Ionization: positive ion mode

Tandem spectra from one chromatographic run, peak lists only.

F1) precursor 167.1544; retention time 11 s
mz = [81.0700, 84.9598, 89.0597, 102.9703, 109.0650, 120.9810, 123.0805, 125.9864, 128.0195, 143.9971, 146.0300, 167.1544]
abundance = [2, 100, 2, 15, 5, 5, 3, 4, 3, 5, 3, 17]

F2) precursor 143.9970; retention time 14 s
mz = [56.9652, 84.9598, 86.0965, 102.9703, 116.0194, 120.9810, 128.0195]
abundance = [2, 100, 14, 16, 4, 4, 3]

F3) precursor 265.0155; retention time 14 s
mz = [81.0449, 84.0809, 84.9598, 98.9754, 104.1071, 116.9858, 122.0715, 123.0748, 144.0480, 144.9810, 158.9966, 162.9913, 170.9966, 172.9783, 177.0073, 190.9890, 200.9735, 201.9744, 202.9708, 218.9837, 219.9846, 220.9808, 223.9890, 238.0648, 241.9997, 243.0007]
abundance = [2, 4, 2, 13, 3, 3, 72, 5, 19, 6, 10, 3, 3, 2, 3, 10, 30, 8, 4, 100, 29, 16, 2, 2, 7, 2]

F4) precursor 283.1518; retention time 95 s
mz = [52.0441, 71.0858, 72.0810, 84.0809, 86.0965, 89.0597, 107.9668, 142.1228, 152.0569, 191.0894, 218.2081, 232.8367, 283.1514]
abundance = [5, 7, 6, 7, 5, 16, 5, 17, 10, 6, 6, 6, 100]

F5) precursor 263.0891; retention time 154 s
mz = [71.0494, 83.0492, 84.0808, 85.0649, 93.0700, 99.0441, 109.0649, 109.1012, 116.0707, 119.0857, 120.0808, 121.1014, 122.0715, 123.0805, 127.0758, 133.1014, 139.0755, 151.1120, 153.0913, 163.1116, 165.0910, 167.1068, 169.0859, 169.1225, 183.1017, 191.1070, 193.0866, 201.1131, 203.0708, 209.1172, 209.1541, 211.0967, 219.1128, 227.1277, 229.1077, 263.0891]
abundance = [9, 10, 11, 9, 9, 12, 21, 13, 18, 10, 15, 22, 14, 8, 21, 8, 7, 7, 7, 9, 9, 11, 7, 7, 11, 8, 12, 7, 9, 14, 9, 13, 6, 14, 8, 100]

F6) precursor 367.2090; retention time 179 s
mz = [70.0653, 72.0812, 81.0337, 81.0699, 84.0809, 86.0967, 89.0598, 93.0698, 95.0492, 95.0856, 97.0648, 99.0441, 107.0857, 109.0648, 116.0707, 124.0760, 130.0865, 131.0857, 141.0912, 145.1013, 147.0807, 164.1072, 167.1068, 177.0912, 189.1278, 211.0948, 212.0917, 224.1269, 313.1071, 332.1210, 343.6542, 349.1989, 351.1286, 351.2142, 353.0941, 367.2089]
abundance = [10, 4, 4, 6, 11, 8, 4, 4, 5, 6, 5, 12, 6, 7, 10, 6, 5, 6, 4, 4, 4, 4, 5, 5, 4, 5, 5, 5, 7, 4, 4, 9, 4, 4, 4, 100]

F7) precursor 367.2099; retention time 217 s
mz = [51.9815, 59.8941, 81.0702, 83.0493, 90.9766, 91.8874, 93.0698, 95.0491, 95.0855, 99.0443, 110.0053, 123.0418, 131.0863, 133.1015, 135.0804, 137.0966, 145.1013, 149.0963, 151.1123, 152.8281, 170.9595, 180.1022, 183.0751, 213.1037, 331.1913, 350.2327, 367.2090]
abundance = [4, 4, 5, 6, 6, 6, 6, 7, 13, 8, 5, 5, 7, 9, 9, 5, 10, 6, 6, 5, 5, 7, 6, 5, 7, 6, 100]

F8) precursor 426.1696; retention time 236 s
mz = [173.0656, 174.0688, 180.0810, 181.0843, 190.0654, 192.0811, 193.0846, 206.0844, 207.0919, 208.0954, 209.0988, 235.0978, 236.1014, 258.1026, 341.1761, 342.1794, 379.1494, 380.1529, 407.1556]
abundance = [17, 3, 12, 4, 5, 13, 5, 9, 100, 35, 5, 9, 3, 4, 3, 2, 6, 4, 2]

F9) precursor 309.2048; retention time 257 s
mz = [55.0548, 67.0547, 69.0703, 71.0495, 71.0860, 79.0545, 81.0702, 83.0857, 93.0700, 95.0858, 99.0444, 99.0807, 105.0703, 107.0493, 109.0652, 109.1015, 111.0807, 121.0653, 121.1016, 123.0810, 125.0965, 133.1018, 135.0807, 145.1014, 147.1170, 149.0965, 151.1120, 163.1122, 165.1277, 181.0840, 193.1235, 273.1852, 275.2010, 291.1954, 307.3629, 309.2039]
abundance = [5, 12, 8, 9, 6, 5, 11, 6, 12, 11, 9, 5, 5, 7, 6, 14, 5, 5, 8, 13, 8, 6, 7, 5, 7, 8, 6, 5, 6, 6, 6, 10, 13, 12, 5, 100]

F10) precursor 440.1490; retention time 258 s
mz = [153.0699, 178.0777, 179.0804, 180.0809, 181.0843, 190.0654, 191.0678, 192.0678, 205.0554, 206.0841, 207.0920, 208.0954, 209.0988, 235.0978, 236.1016, 237.1051]
abundance = [7, 8, 3, 32, 8, 35, 9, 3, 12, 16, 100, 36, 6, 74, 28, 4]

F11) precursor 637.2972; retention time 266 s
mz = [61.9934, 63.9324, 91.8871, 91.8897, 117.8625, 201.0847, 211.0585, 212.0667, 224.0658, 311.2160, 313.1524, 335.1342, 336.1371, 345.1571, 347.1348, 525.9680]
abundance = [5, 5, 8, 14, 7, 6, 18, 18, 100, 9, 31, 95, 18, 7, 17, 8]

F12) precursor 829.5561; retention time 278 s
mz = [54.9050, 56.9849, 117.8991, 119.0089, 128.8799, 130.0329, 175.9948, 186.1236, 258.9327, 314.0079, 435.2470, 436.2516, 437.2640, 438.2663, 529.5129, 627.7592, 738.4223]
abundance = [3, 3, 4, 4, 4, 4, 4, 4, 4, 4, 8, 11, 100, 30, 5, 4, 5]

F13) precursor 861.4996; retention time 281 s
mz = [58.9118, 66.0251, 75.9955, 80.9481, 82.9451, 91.8886, 192.7835, 253.8185, 323.7303, 413.2670, 415.2617, 426.3806, 435.2483, 436.2520, 457.9549, 471.1947, 471.2243, 471.3077, 472.2292, 502.0346, 564.6313]
abundance = [5, 4, 4, 68, 8, 20, 5, 5, 7, 26, 6, 6, 100, 18, 5, 5, 34, 9, 12, 6, 5]

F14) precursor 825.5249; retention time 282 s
mz = [91.8898, 121.0918, 136.9208, 145.1013, 235.8773, 289.9185, 309.2576, 313.3011, 373.2737, 413.2661, 414.2706, 435.2245, 435.2482, 436.2514, 436.3429, 462.3098, 470.6984, 534.0926, 734.2493, 769.1369, 781.7352]
abundance = [3, 2, 2, 2, 2, 2, 4, 2, 5, 17, 4, 2, 100, 28, 8, 3, 2, 2, 2, 3, 2]

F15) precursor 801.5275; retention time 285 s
mz = [411.2507, 412.2540, 413.2664, 414.2701]
abundance = [100, 49, 90, 14]

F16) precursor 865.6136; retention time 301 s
mz = [80.9480, 82.9450, 437.2637, 438.2695, 473.2415, 473.3238, 474.2458, 474.3274, 475.2380, 475.3276]
abundance = [100, 22, 11, 2, 17, 55, 5, 20, 6, 2]

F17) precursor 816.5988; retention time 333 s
mz = [75.0397, 84.0009, 91.8879, 163.1848, 233.8352, 240.7950, 355.2633, 356.2663, 368.9685, 373.2737, 412.2988, 597.7606, 795.2689]
abundance = [7, 6, 17, 7, 6, 7, 100, 35, 7, 11, 8, 9, 8]

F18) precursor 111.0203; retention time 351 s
mz = [72.9374, 77.9990, 87.0041, 88.0043, 89.0020, 90.9476, 96.0093, 97.0096, 98.0073]
abundance = [5, 18, 100, 67, 28, 2, 10, 27, 10]

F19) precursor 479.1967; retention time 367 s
mz = [69.0701, 89.0596, 90.9768, 137.0001, 165.0912, 200.9957, 205.1231, 219.0053, 317.2458, 343.2220, 344.2247, 345.2293]
abundance = [2, 4, 2, 9, 12, 2, 2, 8, 2, 100, 20, 2]

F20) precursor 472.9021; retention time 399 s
mz = [55.9236, 64.9778, 90.9767, 147.9827, 150.8292, 184.8891, 200.8632, 200.9527, 384.9161, 470.3540]
abundance = [4, 100, 13, 5, 5, 8, 7, 73, 5, 6]

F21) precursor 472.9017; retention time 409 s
mz = [50.9885, 64.9778, 68.9447, 90.9766, 91.8873, 91.8901, 109.1015, 113.0604, 117.8660, 123.1383, 183.1113, 200.9528, 201.9582, 465.0792]
abundance = [3, 100, 4, 14, 9, 7, 5, 4, 4, 4, 4, 97, 5, 4]

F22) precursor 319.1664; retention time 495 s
mz = [90.9765, 93.0836, 101.0565, 108.8623, 182.8951, 184.2380, 184.8892, 202.7804, 219.1380, 252.8766, 295.2943, 319.1664]
abundance = [5, 2, 2, 1, 3, 2, 60, 2, 3, 7, 1, 100]

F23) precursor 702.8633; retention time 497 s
mz = [90.9766, 91.8880, 158.9641, 226.9514, 227.9554, 294.9391, 362.9262, 430.9162]
abundance = [54, 5, 63, 100, 4, 3, 9, 2]

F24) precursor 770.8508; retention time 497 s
mz = [55.9606, 58.8936, 78.1120, 90.9766, 132.9812, 139.8671, 146.1118, 158.9641, 210.1936, 226.9514, 227.9548, 253.1980, 362.9272, 365.7868, 372.2747, 377.0701, 430.9142, 436.8521, 522.0192, 695.0887]
abundance = [2, 3, 3, 58, 3, 3, 3, 61, 3, 100, 4, 3, 16, 3, 3, 4, 5, 4, 3, 4]

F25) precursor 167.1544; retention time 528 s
mz = [84.9598, 102.9703, 120.9810, 125.9865, 128.0195, 143.9971, 146.0300, 167.1544]
abundance = [100, 14, 3, 5, 3, 5, 3, 11]
